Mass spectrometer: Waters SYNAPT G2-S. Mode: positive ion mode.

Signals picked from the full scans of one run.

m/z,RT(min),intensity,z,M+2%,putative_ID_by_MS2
831.5478,11.02,2.7e3,-,-,
776.9150,11.02,2.7e3,-,-,
825.5345,11.08,4.0e3,-,-,
740.4797,11.08,3.8e3,-,-,
711.4474,11.08,3.8e3,-,-,
804.5316,11.08,3.1e3,-,-,
803.5075,11.08,3.0e3,-,-,
830.5475,11.08,2.8e3,-,-,
782.2880,11.08,2.7e3,-,-,
726.4540,11.14,4.1e3,-,-,
730.4659,11.14,3.4e3,-,-,
745.4775,11.14,2.8e3,-,-,
805.5320,11.14,2.8e3,-,-,
764.6711,11.14,2.6e3,-,-,
773.4944,11.28,3.9e3,-,-,
721.4773,11.28,3.4e3,-,-,
703.4479,11.28,3.3e3,-,-,
799.5048,11.28,2.9e3,-,-,
735.4717,11.36,3.3e3,-,-,
734.4610,11.36,2.8e3,-,-,
766.4961,11.36,2.7e3,-,-,
754.4793,11.42,4.3e3,-,-,
758.4972,11.42,3.4e3,1,107,
764.4909,11.42,3.2e3,-,-,
714.4520,11.42,3.1e3,-,-,
750.4878,11.42,2.7e3,2,-,
771.9015,11.42,2.7e3,-,-,
755.4930,11.42,2.6e3,-,-,
822.5467,11.50,3.2e3,-,-,
796.5012,11.50,3.2e3,-,-,
743.4863,11.56,3.0e3,-,-,
804.5148,11.56,2.9e3,-,-,
708.5104,11.76,1.6e5,1,11,
663.4523,11.76,1.2e5,1,-,
685.4342,11.76,1.0e5,1,10,
701.4082,11.76,3.6e4,-,-,
607.3901,11.76,2.7e4,1,-,
495.2649,11.76,2.3e4,-,-,C30H40O4P+
551.3274,11.76,1.6e4,-,-,
736.5419,11.76,8.7e3,-,-,
848.5543,11.98,1.0e4,1,-,
830.5687,11.98,3.4e3,-,-,
711.4473,11.98,2.7e3,-,-,
810.5992,12.04,2.8e4,1,15,PC 38:4; C46H84NO8P [M+H]+
722.6452,12.38,4.6e3,-,-,
780.5523,12.65,2.1e4,1,-,
802.5340,12.65,1.2e4,1,20,
818.5084,12.65,7.0e3,1,28,
715.5435,12.65,3.6e3,1,-,
102.1280,13.19,3.5e3,-,-,
103.9559,13.27,1.1e4,-,-,
124.0873,13.27,7.1e3,-,-,
144.9826,13.27,6.6e3,-,-,
105.9541,13.27,6.5e3,-,-,
146.9809,13.27,3.0e3,-,-,
808.5805,13.41,7.3e5,1,18,C44H84NNaO8P+
782.5658,13.41,7.0e5,1,11,C42H82NNaO8P+
828.5497,13.41,5.7e5,1,-,C46H80NO8P [M+Na]+
806.5670,13.41,4.3e5,1,-,PC 38:6; C46H80NO8P [M+H]+
786.5989,13.41,3.6e5,1,18,PC 36:2; C44H84NO8P [M+H]+
760.5832,13.41,3.2e5,1,11,PC 34:1; C42H82NO8P [M+H]+
804.5492,13.41,2.9e5,1,-,
830.5618,13.41,2.3e5,1,-,
798.5392,13.41,1.7e5,1,18,
846.5332,13.41,1.1e5,-,-,
845.5274,13.41,1.0e5,-,-,
825.5578,13.41,8.9e4,1,-,
832.5797,13.41,8.7e4,1,-,
756.5512,13.41,6.3e4,1,28,
778.5336,13.41,5.1e4,-,-,
780.5499,13.41,3.9e4,1,-,
834.5940,13.41,3.3e4,1,-,
802.5328,13.41,3.1e4,1,-,
734.5674,13.41,2.0e4,1,-,
795.5711,13.41,1.5e4,-,-,
818.5623,13.41,1.4e4,-,-,
783.0656,13.41,8.7e3,-,-,
814.6240,13.41,6.1e3,-,-,
725.5585,13.41,5.9e3,-,-,
812.5106,13.41,3.0e3,-,-,
772.5943,13.41,2.8e3,-,-,
813.6807,13.48,1.2e4,1,-,
184.0734,13.48,9.1e3,-,-,
787.6681,13.48,7.8e3,-,-,
703.5722,13.48,7.6e3,1,-,
785.6507,13.48,3.0e3,-,-,
122.9644,13.54,1.5e4,-,-,
335.1665,13.54,5.5e3,-,-,
383.1661,13.54,5.3e3,-,-,
137.9646,13.54,5.0e3,-,-,
246.8626,13.54,4.8e3,-,-,
109.9695,13.54,2.9e3,-,-,
113.9640,13.62,7.3e4,1,-,
141.9589,13.62,1.4e4,-,-,
241.8839,13.68,3.9e3,1,-,
213.8893,13.68,2.8e3,-,-,
131.9304,13.76,6.6e3,-,-,
137.9879,13.95,2.5e4,1,-,
262.8576,13.95,3.5e3,-,-,
